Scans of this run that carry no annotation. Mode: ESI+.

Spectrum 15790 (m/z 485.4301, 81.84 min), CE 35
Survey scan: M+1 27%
strong (>30%): 408.396 426.366
weak (<5%): 158.124 467.511

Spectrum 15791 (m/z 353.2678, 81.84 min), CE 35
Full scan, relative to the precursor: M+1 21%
strong (>30%): 243.276 261.216 335.385
medium (5-30%): 163.110 263.224
weak (<5%): 161.061 177.109 245.194

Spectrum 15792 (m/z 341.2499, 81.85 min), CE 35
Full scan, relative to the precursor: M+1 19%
strong (>30%): 323.223
medium (5-30%): 305.096
weak (<5%): 161.127 223.252 247.103

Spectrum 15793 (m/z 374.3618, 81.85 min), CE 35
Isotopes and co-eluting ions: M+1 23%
strong (>30%): 326.364 356.418

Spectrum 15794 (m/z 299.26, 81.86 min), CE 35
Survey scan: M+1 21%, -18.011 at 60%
strong (>30%): 281.169
weak (<5%): 239.261 263.227

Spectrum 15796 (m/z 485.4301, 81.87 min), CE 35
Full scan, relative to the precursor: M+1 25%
strong (>30%): 426.431
medium (5-30%): 408.467

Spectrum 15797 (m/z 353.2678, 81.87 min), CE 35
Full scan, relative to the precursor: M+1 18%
strong (>30%): 261.260
medium (5-30%): 243.272 263.302 335.290
weak (<5%): 245.282 317.337

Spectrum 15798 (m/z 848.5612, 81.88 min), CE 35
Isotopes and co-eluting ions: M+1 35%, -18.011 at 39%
strong (>30%): 830.673
medium (5-30%): 506.129 723.528 728.565 785.734 786.938 794.617 812.494
weak (<5%): 627.888

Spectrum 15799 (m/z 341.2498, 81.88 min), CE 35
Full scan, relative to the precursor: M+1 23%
strong (>30%): 323.287

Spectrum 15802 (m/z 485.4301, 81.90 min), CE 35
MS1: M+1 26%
strong (>30%): 408.413 426.391

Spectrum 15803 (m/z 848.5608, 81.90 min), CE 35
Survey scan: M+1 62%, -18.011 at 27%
strong (>30%): 830.572
medium (5-30%): 367.201 536.714 587.816 624.446 627.028 712.725 804.070 812.998 829.825 831.593

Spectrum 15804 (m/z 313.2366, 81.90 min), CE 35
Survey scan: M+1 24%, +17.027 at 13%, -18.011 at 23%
strong (>30%): 295.114
weak (<5%): 182.984

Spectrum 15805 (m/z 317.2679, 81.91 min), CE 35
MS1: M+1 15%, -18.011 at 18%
strong (>30%): 282.259 300.220
medium (5-30%): 149.103 172.129 251.039 272.205
weak (<5%): 201.975 246.784

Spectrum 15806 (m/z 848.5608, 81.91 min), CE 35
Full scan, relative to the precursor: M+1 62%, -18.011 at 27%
strong (>30%): 830.722 831.556
medium (5-30%): 438.408 603.412 672.257 690.604 731.444 749.447 791.322 813.024 813.626
weak (<5%): 507.337 665.378 670.159 760.283 794.544 795.506 840.087

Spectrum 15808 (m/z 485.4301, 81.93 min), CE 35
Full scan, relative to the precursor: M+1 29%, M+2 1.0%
strong (>30%): 426.417 427.425
medium (5-30%): 408.348 409.474
weak (<5%): 158.051

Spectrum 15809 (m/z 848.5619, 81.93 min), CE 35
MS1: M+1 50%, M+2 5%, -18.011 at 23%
strong (>30%): 830.432
medium (5-30%): 706.799 720.995 803.161
weak (<5%): 712.632 794.015

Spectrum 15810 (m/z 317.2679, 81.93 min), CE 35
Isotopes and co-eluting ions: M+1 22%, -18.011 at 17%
strong (>30%): 282.151 300.018
medium (5-30%): 209.103 233.156 269.194 272.260 287.001 300.980
weak (<5%): 139.082 226.998 258.050 262.268 274.859

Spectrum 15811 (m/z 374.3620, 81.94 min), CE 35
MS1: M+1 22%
strong (>30%): 327.701
medium (5-30%): 141.159 175.016 221.091 235.181 236.979 279.152 284.260 300.297 310.907 344.278 357.267

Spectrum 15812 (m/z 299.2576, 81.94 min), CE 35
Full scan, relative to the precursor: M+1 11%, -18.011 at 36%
strong (>30%): 281.248
weak (<5%): 263.219

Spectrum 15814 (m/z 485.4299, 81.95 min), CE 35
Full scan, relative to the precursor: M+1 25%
strong (>30%): 426.403 427.457
medium (5-30%): 408.412 409.423
weak (<5%): 157.983

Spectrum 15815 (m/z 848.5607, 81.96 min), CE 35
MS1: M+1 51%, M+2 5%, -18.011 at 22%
strong (>30%): 264.240 623.924 831.494

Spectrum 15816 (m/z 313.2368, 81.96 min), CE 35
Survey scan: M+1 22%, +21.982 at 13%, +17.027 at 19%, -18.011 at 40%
strong (>30%): 295.155
medium (5-30%): 277.181

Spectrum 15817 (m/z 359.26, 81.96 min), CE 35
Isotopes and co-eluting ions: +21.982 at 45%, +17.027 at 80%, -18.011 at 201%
strong (>30%): 341.405
medium (5-30%): 251.236 265.252 323.241 340.746
weak (<5%): 121.150

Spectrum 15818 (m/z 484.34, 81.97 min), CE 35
strong (>30%): 408.472 426.336 466.273
medium (5-30%): 158.049 318.246 352.104 356.400 368.217 424.482 441.478 447.970 449.089 465.507 467.534
weak (<5%): 223.189 287.317 371.174 382.409

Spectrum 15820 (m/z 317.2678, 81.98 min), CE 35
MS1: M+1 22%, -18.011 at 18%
strong (>30%): 281.225 299.158
weak (<5%): 276.181

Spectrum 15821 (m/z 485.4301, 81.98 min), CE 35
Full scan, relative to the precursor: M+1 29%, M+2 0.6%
strong (>30%): 426.412 427.488
medium (5-30%): 408.401 409.484
weak (<5%): 158.098

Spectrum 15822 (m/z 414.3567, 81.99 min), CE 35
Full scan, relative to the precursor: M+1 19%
strong (>30%): 253.069 355.360
weak (<5%): 137.158

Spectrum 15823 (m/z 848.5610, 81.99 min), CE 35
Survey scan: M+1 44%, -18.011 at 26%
strong (>30%): 779.117 830.536 831.527
medium (5-30%): 469.724 540.160 695.166 699.363 712.612 718.884 737.029 741.762 754.783 794.509 813.463
weak (<5%): 661.372 802.734 805.705 812.701

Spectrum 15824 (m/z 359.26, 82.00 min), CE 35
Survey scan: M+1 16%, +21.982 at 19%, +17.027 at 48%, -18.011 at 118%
strong (>30%): 341.240
medium (5-30%): 251.192
weak (<5%): 247.225 265.205 323.306

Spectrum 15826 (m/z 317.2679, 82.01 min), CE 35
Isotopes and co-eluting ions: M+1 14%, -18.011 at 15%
strong (>30%): 281.251 299.081
medium (5-30%): 289.314

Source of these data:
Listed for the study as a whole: food metagenome, blank sample
Instrument: LTQ-FT (Thermo Fisher Scientific)
Sample: food: Pork hum; organism: food metagenome
Data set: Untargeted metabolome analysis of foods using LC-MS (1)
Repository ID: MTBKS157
